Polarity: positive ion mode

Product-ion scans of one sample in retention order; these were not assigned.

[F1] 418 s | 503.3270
110.067(5)
128.070(4)
139.084(4)
147.058(23)
154.082(9)
254.134(4)
287.180(4)
337.210(6)
363.199(6)
386.114(4)
389.251(27)
390.258(32)
417.266(4)
418.277(6)
425.814(7)
427.787(7)
437.273(4)
442.316(4)
459.333(20)
460.337(7)
461.317(9)
503.326(100)

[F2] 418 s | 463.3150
91.058(26)
93.074(36)
95.090(16)
105.073(40)
107.087(11)
117.077(20)
119.092(23)
131.086(17)
142.081(11)
143.091(31)
145.106(29)
159.123(15)
169.105(16)
170.110(11)
171.122(31)
173.137(12)
183.124(26)
193.107(12)
195.119(14)
197.138(15)
199.150(14)
463.316(100)

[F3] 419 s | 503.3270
79.055(2)
81.075(3)
84.046(3)
117.068(3)
121.112(3)
160.117(2)
166.046(2)
331.977(2)
345.819(4)
347.824(3)
381.732(2)
389.254(37)
390.257(5)
391.234(2)
397.189(3)
402.123(3)
418.308(2)
425.797(4)
459.341(15)
460.332(6)
462.344(2)
503.327(100)

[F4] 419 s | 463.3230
79.057(31)
91.059(81)
93.073(71)
95.090(52)
105.075(98)
107.088(64)
119.091(62)
131.089(73)
133.104(100)
143.093(60)
145.105(76)
155.088(61)
157.105(62)
159.122(77)
169.107(56)
171.121(62)
173.139(47)
183.122(46)
185.138(40)
195.124(30)
196.127(34)
235.158(30)

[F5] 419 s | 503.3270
105.079(3)
117.071(3)
165.058(6)
279.126(4)
380.232(2)
381.024(2)
389.254(40)
390.248(10)
390.268(3)
393.101(2)
419.651(3)
441.332(4)
459.334(11)
460.341(2)
461.363(2)
463.249(2)
485.356(3)
487.313(2)
503.327(100)

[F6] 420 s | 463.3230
91.058(83)
93.075(55)
95.087(61)
105.075(100)
107.089(78)
117.074(32)
119.089(46)
130.079(33)
131.090(67)
133.107(33)
145.106(68)
147.122(31)
157.107(37)
159.121(39)
169.105(38)
171.122(39)
183.124(48)
185.140(51)
195.124(36)
197.135(36)
199.154(45)
211.154(43)

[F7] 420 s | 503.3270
305.858(3)
389.253(54)
390.259(10)
438.269(2)
441.324(4)
442.333(2)
459.328(8)
461.348(3)
485.310(4)
503.323(100)

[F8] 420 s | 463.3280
79.058(36)
91.057(60)
93.076(57)
95.090(51)
105.073(66)
107.089(36)
119.091(50)
121.068(30)
129.073(37)
131.089(41)
133.106(50)
143.090(57)
145.106(100)
147.120(69)
155.090(50)
159.122(40)
169.107(64)
171.124(61)
181.109(35)
183.121(58)
185.140(45)
197.140(39)

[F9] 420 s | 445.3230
91.059(68)
93.075(69)
95.090(55)
105.074(99)
117.074(71)
119.091(87)
121.106(43)
131.090(100)
133.108(52)
143.090(90)
145.107(98)
155.091(61)
157.104(42)
159.122(48)
171.123(50)
183.125(51)
185.140(47)
195.121(55)
197.137(44)
209.136(53)
211.155(53)
223.153(56)

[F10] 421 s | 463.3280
79.057(26)
91.057(36)
93.074(65)
95.090(37)
105.075(80)
107.089(52)
119.088(100)
131.091(77)
133.106(35)
143.090(33)
145.107(80)
147.121(31)
155.089(25)
156.102(28)
157.104(61)
159.124(32)
169.107(38)
171.121(49)
183.123(54)
185.137(27)
195.123(42)
221.135(27)

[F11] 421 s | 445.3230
91.058(56)
93.073(63)
95.090(58)
105.074(89)
107.090(37)
117.073(37)
119.088(72)
129.075(38)
131.089(56)
133.106(59)
143.089(46)
145.107(100)
155.091(56)
157.106(50)
159.124(35)
171.123(38)
181.107(38)
183.123(51)
185.138(36)
197.137(35)
207.121(33)
223.156(36)

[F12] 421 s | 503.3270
133.102(2)
150.131(2)
165.052(2)
389.254(51)
390.261(15)
391.260(3)
441.322(5)
442.355(2)
459.336(4)
460.340(9)
485.311(3)
486.331(3)
487.319(2)
503.325(100)

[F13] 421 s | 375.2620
77.007(1)
81.076(11)
93.075(2)
102.062(4)
109.103(2)
149.029(3)
151.118(1)
159.053(1)
159.065(2)
159.121(1)
173.024(2)
198.925(2)
206.988(4)
216.985(2)
221.099(2)
222.008(1)
249.124(3)
250.125(2)
305.992(2)
332.020(2)
338.844(1)
375.263(100)

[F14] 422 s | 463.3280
91.059(53)
93.074(57)
95.090(46)
105.074(100)
107.089(44)
117.075(40)
119.091(46)
129.076(31)
131.093(46)
133.105(37)
143.091(41)
145.108(92)
147.121(32)
155.092(33)
157.103(36)
171.124(36)
181.105(29)
183.126(42)
195.123(35)
197.140(34)
199.155(33)
223.153(25)

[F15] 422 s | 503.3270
145.082(2)
249.175(2)
371.223(5)
389.257(46)
390.261(8)
391.254(2)
397.954(4)
441.306(3)
441.338(3)
442.345(4)
459.339(12)
460.328(2)
461.339(2)
485.319(6)
486.321(5)
503.328(100)

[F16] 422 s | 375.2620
107.085(2)
129.052(5)
134.099(2)
158.036(2)
168.101(2)
170.116(4)
178.976(5)
182.120(2)
213.136(4)
215.107(2)
249.113(10)
250.117(3)
254.973(10)
258.149(2)
258.900(2)
293.980(2)
306.002(3)
320.976(3)
330.323(3)
340.861(4)
375.261(100)

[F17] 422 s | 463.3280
81.072(34)
91.058(81)
93.073(76)
95.089(47)
105.074(100)
107.092(45)
119.088(78)
131.093(69)
133.108(55)
145.107(82)
147.122(43)
157.106(44)
159.123(52)
169.107(49)
171.122(33)
181.105(57)
183.118(44)
185.141(36)
195.122(33)
197.139(46)
199.157(33)
223.152(41)

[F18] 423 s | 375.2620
83.008(4)
95.087(4)
98.044(8)
105.039(4)
105.072(4)
106.066(4)
107.088(6)
109.109(4)
119.082(5)
148.047(4)
153.988(9)
160.058(4)
168.141(4)
168.974(15)
189.039(4)
209.140(5)
249.123(18)
254.191(6)
293.997(5)
313.222(4)
327.178(4)
375.261(100)

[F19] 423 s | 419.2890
83.091(6)
118.050(11)
119.099(3)
142.067(6)
153.074(3)
157.107(6)
159.122(3)
161.104(3)
173.079(4)
173.139(4)
184.180(3)
206.125(3)
224.254(3)
225.171(3)
247.154(3)
271.178(4)
292.988(4)
293.143(18)
304.196(4)
361.303(3)
376.338(3)
419.287(100)

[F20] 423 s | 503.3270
118.081(4)
133.069(4)
145.106(4)
148.089(4)
169.074(4)
186.041(6)
201.099(6)
223.072(9)
235.144(5)
257.241(4)
321.226(4)
323.208(4)
335.119(4)
379.227(4)
389.258(58)
390.251(5)
459.337(21)
460.343(14)
461.305(9)
485.298(5)
485.328(4)
503.330(100)

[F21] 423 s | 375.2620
69.979(6)
88.043(11)
93.066(6)
105.040(7)
106.061(5)
107.064(5)
107.091(8)
109.111(5)
144.095(6)
145.107(10)
186.102(5)
187.072(6)
197.136(5)
215.226(7)
240.102(10)
246.126(5)
253.981(7)
290.850(5)
292.985(6)
336.875(5)
369.017(5)
375.264(100)

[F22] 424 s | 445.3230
91.057(55)
93.075(64)
95.089(42)
105.073(88)
107.089(41)
119.089(55)
129.073(31)
131.089(87)
133.108(51)
143.091(47)
145.107(100)
147.121(49)
157.108(37)
159.119(69)
169.107(49)
171.121(51)
173.136(26)
183.124(49)
195.124(46)
197.142(34)
237.171(30)
277.201(31)

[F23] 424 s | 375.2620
60.054(6)
82.072(11)
97.051(11)
129.080(18)
149.029(18)
149.067(6)
165.039(10)
184.082(5)
193.081(6)
222.024(6)
249.108(6)
249.128(13)
250.119(6)
276.019(5)
289.155(6)
306.001(6)
338.859(6)
340.860(6)
375.261(100)

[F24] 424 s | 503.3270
102.061(9)
110.035(9)
141.075(9)
157.078(16)
209.171(9)
264.197(7)
271.140(6)
299.036(15)
307.218(8)
334.021(8)
376.077(15)
389.259(25)
390.084(7)
417.143(7)
417.269(12)
417.290(7)
459.327(38)
460.345(9)
461.297(41)
462.318(10)
464.122(19)
503.324(100)

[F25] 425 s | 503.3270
92.069(8)
113.067(6)
119.083(16)
147.087(6)
165.052(7)
198.138(6)
201.062(8)
203.111(6)
273.170(6)
281.108(6)
309.199(14)
342.230(7)
382.303(8)
389.250(20)
390.256(10)
441.315(6)
459.299(9)
459.337(58)
460.332(38)
461.330(11)
485.320(11)
503.327(100)

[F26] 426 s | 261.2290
77.043(35)
79.058(38)
80.059(19)
81.073(20)
82.081(10)
91.059(68)
93.074(100)
95.090(9)
105.075(24)
108.092(10)
109.107(10)
111.089(7)
117.073(6)
119.089(18)
121.103(16)
122.112(9)
123.078(8)
135.124(15)
148.984(8)
149.135(9)
154.084(8)
163.161(7)

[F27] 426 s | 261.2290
77.043(54)
78.048(8)
79.059(70)
81.074(24)
91.059(100)
93.075(37)
95.088(32)
97.070(7)
105.076(48)
107.089(31)
109.104(20)
117.070(36)
118.080(8)
119.089(31)
121.107(30)
131.093(18)
133.109(10)
133.915(8)
135.124(25)
145.108(14)
149.140(12)
233.102(8)

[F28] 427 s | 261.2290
67.059(10)
77.042(38)
78.046(8)
79.057(80)
81.075(28)
91.059(100)
92.060(16)
93.074(90)
94.078(17)
95.091(22)
105.074(31)
106.080(14)
107.088(47)
115.057(8)
117.075(19)
121.106(23)
132.094(8)
133.106(11)
135.123(12)
135.851(8)
147.121(7)
149.132(8)

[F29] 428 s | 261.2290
65.030(8)
67.054(11)
77.043(39)
79.057(65)
81.074(33)
91.057(100)
93.074(78)
95.089(21)
96.094(6)
105.075(31)
107.089(31)
109.068(5)
117.077(9)
119.091(21)
121.104(25)
131.087(14)
135.123(22)
145.107(10)
159.863(7)
162.133(5)
173.136(7)
207.118(5)

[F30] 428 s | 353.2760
67.058(18)
77.042(29)
79.058(55)
81.074(72)
91.058(73)
93.073(100)
95.089(69)
105.074(36)
107.090(57)
109.105(31)
117.074(17)
119.089(21)
121.105(36)
123.121(7)
131.090(33)
133.106(14)
135.122(20)
145.106(21)
147.122(9)
149.137(14)
159.124(7)
173.139(7)

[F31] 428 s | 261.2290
67.058(16)
77.042(21)
78.048(9)
79.057(59)
81.075(38)
91.058(100)
93.074(58)
95.089(17)
103.060(8)
105.075(23)
107.089(33)
109.105(8)
117.075(15)
119.092(14)
121.105(34)
131.089(15)
135.126(8)
145.104(15)
149.138(13)
161.135(8)
173.136(9)
175.152(15)

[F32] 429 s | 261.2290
67.056(12)
69.073(10)
77.043(39)
79.058(70)
81.073(30)
83.051(13)
83.090(7)
91.058(100)
93.073(67)
95.090(9)
105.073(61)
106.082(7)
107.088(30)
118.078(8)
119.089(12)
121.102(12)
131.087(16)
135.123(16)
145.108(13)
149.141(10)
161.134(7)
163.146(8)

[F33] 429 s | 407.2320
95.090(3)
121.107(3)
139.014(2)
145.108(4)
163.022(3)
169.107(5)
171.118(2)
179.028(4)
213.052(2)
215.071(7)
218.146(12)
226.074(2)
240.078(3)
259.108(6)
273.176(5)
300.159(2)
311.124(2)
329.130(3)
333.171(5)
364.148(3)
371.730(4)
407.227(100)

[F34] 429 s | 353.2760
67.058(18)
77.043(29)
79.058(58)
81.074(63)
91.058(80)
93.074(100)
94.076(7)
95.090(72)
105.074(35)
107.090(45)
109.105(25)
117.073(21)
119.091(21)
121.106(36)
123.123(8)
131.091(38)
133.108(10)
135.122(20)
145.106(24)
149.138(12)
159.123(9)
173.137(7)

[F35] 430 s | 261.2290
77.042(73)
79.059(48)
81.074(22)
91.057(90)
92.063(17)
93.074(100)
95.090(22)
103.059(20)
105.075(27)
107.087(21)
117.074(16)
119.090(17)
120.092(11)
120.954(7)
121.105(14)
129.073(21)
131.090(9)
133.105(16)
145.098(10)
145.107(11)
149.138(12)
165.076(7)

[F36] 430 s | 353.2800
67.058(29)
77.043(26)
79.058(82)
81.074(89)
91.059(77)
93.074(100)
94.077(9)
95.089(70)
105.074(42)
107.090(59)
109.104(24)
117.074(23)
118.075(10)
119.090(26)
121.106(42)
131.091(29)
133.109(18)
135.123(28)
145.106(22)
147.119(14)
149.138(14)
159.121(10)

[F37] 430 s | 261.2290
67.056(23)
77.042(30)
79.058(56)
81.075(16)
91.057(100)
93.068(25)
93.076(57)
95.057(8)
105.065(14)
105.072(15)
105.076(8)
105.081(8)
107.088(32)
116.073(7)
117.072(11)
134.109(10)
147.118(11)
161.141(11)
173.142(17)
193.797(11)
233.209(11)
244.233(7)

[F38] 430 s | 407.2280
67.060(5)
92.126(6)
95.097(11)
105.072(6)
109.067(5)
109.108(5)
114.079(5)
116.067(5)
134.999(5)
159.117(7)
167.045(8)
215.078(11)
235.054(5)
276.004(6)
278.894(5)
283.127(7)
303.121(22)
333.166(5)
347.824(8)
356.865(5)
356.883(6)
407.230(100)

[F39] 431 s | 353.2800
67.057(28)
75.053(11)
77.042(35)
79.058(58)
81.074(71)
91.059(64)
93.074(100)
95.089(52)
105.073(38)
107.089(54)
109.105(33)
117.076(16)
119.093(15)
121.105(36)
131.091(26)
133.104(17)
135.122(35)
145.105(18)
149.137(7)
159.120(10)
161.140(8)
173.138(7)

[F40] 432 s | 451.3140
117.079(16)
147.125(12)
173.135(5)
201.020(5)
228.232(11)
230.738(14)
240.245(6)
250.043(7)
266.969(7)
267.252(6)
270.237(6)
283.972(5)
294.259(5)
307.992(5)
311.229(5)
322.178(6)
357.808(5)
374.105(6)
406.807(8)
432.286(7)
434.365(11)
451.315(100)

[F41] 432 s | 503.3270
86.102(7)
93.070(7)
105.073(10)
119.052(6)
124.006(6)
133.085(14)
138.095(6)
161.058(10)
200.183(17)
201.133(10)
242.255(6)
245.066(6)
255.118(6)
359.169(22)
363.224(7)
379.243(6)
389.266(10)
392.296(6)
459.331(64)
459.417(7)
460.349(31)
503.327(100)

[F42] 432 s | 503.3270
137.065(10)
157.174(8)
172.093(9)
189.039(7)
191.089(7)
207.115(10)
213.051(12)
213.137(6)
224.056(7)
243.139(13)
257.154(7)
309.104(7)
388.104(16)
389.254(14)
398.829(8)
423.798(18)
427.792(12)
432.814(8)
457.480(7)
459.330(80)
461.328(9)
503.327(100)

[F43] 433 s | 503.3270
134.036(3)
142.084(3)
146.042(4)
196.150(6)
207.127(3)
211.162(3)
252.121(10)
253.149(10)
254.131(9)
254.154(3)
293.991(8)
379.168(6)
389.259(17)
392.122(13)
411.656(4)
441.306(4)
459.319(6)
459.344(25)
460.338(11)
460.372(5)
491.028(3)
503.325(100)

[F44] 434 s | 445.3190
91.059(69)
93.075(50)
105.074(100)
107.088(30)
117.075(41)
119.090(67)
131.090(64)
143.090(51)
145.105(73)
147.121(34)
155.092(33)
157.104(37)
159.120(34)
169.109(37)
171.123(26)
181.106(39)
183.120(35)
195.122(42)
197.138(45)
199.151(29)
223.153(27)
237.170(33)

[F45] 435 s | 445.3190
91.059(64)
93.074(88)
95.090(70)
105.075(82)
117.074(67)
119.091(50)
131.091(50)
133.107(43)
143.091(60)
145.106(100)
147.128(41)
155.089(43)
157.107(65)
158.113(49)
169.109(52)
171.122(54)
183.124(65)
195.123(59)
196.126(44)
223.156(40)
253.202(42)
335.269(39)

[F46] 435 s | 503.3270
147.063(1)
155.096(2)
185.174(2)
205.124(1)
207.098(1)
211.084(1)
254.041(2)
254.134(5)
265.870(1)
335.244(2)
379.236(3)
380.165(2)
389.256(6)
407.274(1)
411.260(1)
419.285(1)
430.463(1)
441.321(5)
459.334(7)
460.338(2)
501.108(1)
503.324(100)

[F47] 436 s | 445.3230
91.057(100)
93.074(39)
95.089(44)
105.075(76)
107.089(61)
119.091(83)
129.074(46)
131.090(40)
143.092(53)
145.107(63)
147.120(48)
157.107(70)
159.124(61)
169.103(33)
171.122(45)
183.123(46)
185.139(44)
193.108(40)
194.098(51)
195.126(39)
197.136(52)
263.189(49)

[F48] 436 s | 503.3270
86.095(4)
105.080(1)
119.094(2)
131.093(1)
147.089(1)
173.136(1)
186.090(1)
215.153(3)
254.137(4)
254.167(1)
265.156(1)
379.246(2)
389.252(10)
390.254(3)
408.103(1)
437.256(1)
441.354(1)
459.336(4)
460.351(2)
485.329(3)
486.439(4)
503.329(100)

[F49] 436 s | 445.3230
81.072(42)
91.059(100)
93.072(39)
95.089(51)
105.076(69)
107.091(50)
117.071(44)
119.089(52)
128.067(29)
129.073(31)
131.092(52)
133.107(57)
141.075(37)
143.092(62)
145.109(48)
155.092(47)
157.103(41)
169.106(38)
171.123(36)
183.120(57)
185.137(39)
195.124(46)

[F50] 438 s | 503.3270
155.068(9)
182.118(7)
183.127(10)
228.875(13)
229.126(6)
253.135(7)
254.142(10)
287.865(11)
307.146(7)
328.208(7)
389.251(53)
390.083(10)
390.267(11)
417.295(14)
427.807(6)
441.313(10)
441.333(8)
459.337(60)
460.345(21)
485.310(20)
486.331(8)
503.325(100)

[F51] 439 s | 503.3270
86.100(7)
107.101(6)
129.074(6)
145.066(6)
153.911(6)
154.069(5)
179.004(5)
185.176(5)
195.080(7)
265.108(5)
311.169(6)
321.238(8)
362.246(18)
389.257(33)
433.115(5)
441.331(21)
459.340(56)
460.329(7)
460.350(8)
461.346(8)
485.313(6)
503.334(100)

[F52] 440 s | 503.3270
131.096(8)
143.089(7)
243.140(4)
263.910(11)
389.259(21)
407.791(4)
459.333(100)
460.343(43)
461.332(14)
481.184(11)
503.325(31)

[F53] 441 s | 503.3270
62.942(6)
119.085(4)
134.983(4)
139.119(4)
147.123(5)
181.107(5)
229.125(4)
265.156(4)
298.684(4)
303.985(6)
338.297(6)
389.253(43)
390.260(18)
459.332(100)
460.329(22)
485.306(7)
503.320(43)

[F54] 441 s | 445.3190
91.057(54)
93.076(53)
105.073(100)
107.091(64)
117.071(60)
119.089(59)
121.105(31)
131.090(84)
133.108(59)
143.090(53)
145.105(78)
157.106(51)
159.124(44)
169.106(63)
171.125(54)
172.127(41)
183.118(39)
185.137(45)
195.124(36)
197.138(33)
207.121(47)
225.172(38)

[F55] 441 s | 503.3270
67.057(9)
72.084(13)
107.093(6)
119.088(8)
134.038(9)
134.096(6)
147.072(12)
152.105(9)
165.131(7)
221.984(8)
296.214(6)
301.151(6)
389.256(94)
390.257(17)
402.304(8)
417.293(6)
447.341(6)
459.337(100)
460.343(17)
462.339(10)
485.315(7)
503.325(35)

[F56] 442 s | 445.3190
91.058(36)
93.072(20)
95.089(24)
105.074(71)
107.089(47)
119.089(36)
129.076(22)
131.092(62)
133.105(31)
135.121(29)
143.091(24)
145.105(100)
157.106(29)
169.105(32)
173.137(30)
183.121(28)
185.138(24)
197.135(24)
199.154(22)
213.170(26)
221.140(26)
223.153(23)

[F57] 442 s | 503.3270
129.073(5)
134.040(6)
137.058(5)
147.002(7)
271.176(7)
280.283(6)
304.007(6)
310.955(7)
332.009(6)
339.133(10)
351.220(6)
376.068(6)
380.248(6)
387.232(15)
389.254(100)
390.262(7)
400.409(8)
407.783(13)
442.324(7)
459.333(72)
460.342(11)
503.321(82)

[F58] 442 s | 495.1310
252.962(4)
291.972(8)
292.985(28)
293.992(11)
305.990(27)
307.982(7)
320.000(4)
334.021(21)
348.037(15)
390.087(100)
391.089(19)
392.081(8)

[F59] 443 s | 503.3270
131.903(7)
389.254(100)
407.807(6)
459.320(19)
459.333(8)
459.348(19)
460.346(5)
503.326(32)

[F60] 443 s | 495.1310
252.965(4)
291.978(8)
292.984(18)
293.988(9)
305.993(31)
306.990(6)
320.011(10)
334.024(12)
335.022(4)
348.033(10)
390.086(100)
391.089(17)
392.088(7)

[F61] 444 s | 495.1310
252.965(7)
291.974(9)
292.983(28)
293.985(12)
305.992(24)
320.007(7)
334.023(14)
348.041(11)
390.087(100)
391.089(20)
392.084(9)

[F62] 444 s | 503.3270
91.062(5)
119.090(4)
121.106(4)
134.045(5)
164.118(5)
166.012(4)
170.022(7)
175.108(4)
227.050(6)
237.176(10)
254.135(7)
296.213(3)
307.984(3)
310.211(3)
319.119(4)
326.247(10)
389.255(81)
390.262(18)
391.263(4)
441.347(7)
459.327(37)
503.321(100)

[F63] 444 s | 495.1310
252.962(6)
291.974(10)
292.983(23)
293.988(17)
305.991(24)
306.999(4)
307.991(4)
320.006(8)
334.019(16)
348.037(5)
390.087(100)
391.090(14)
392.084(13)
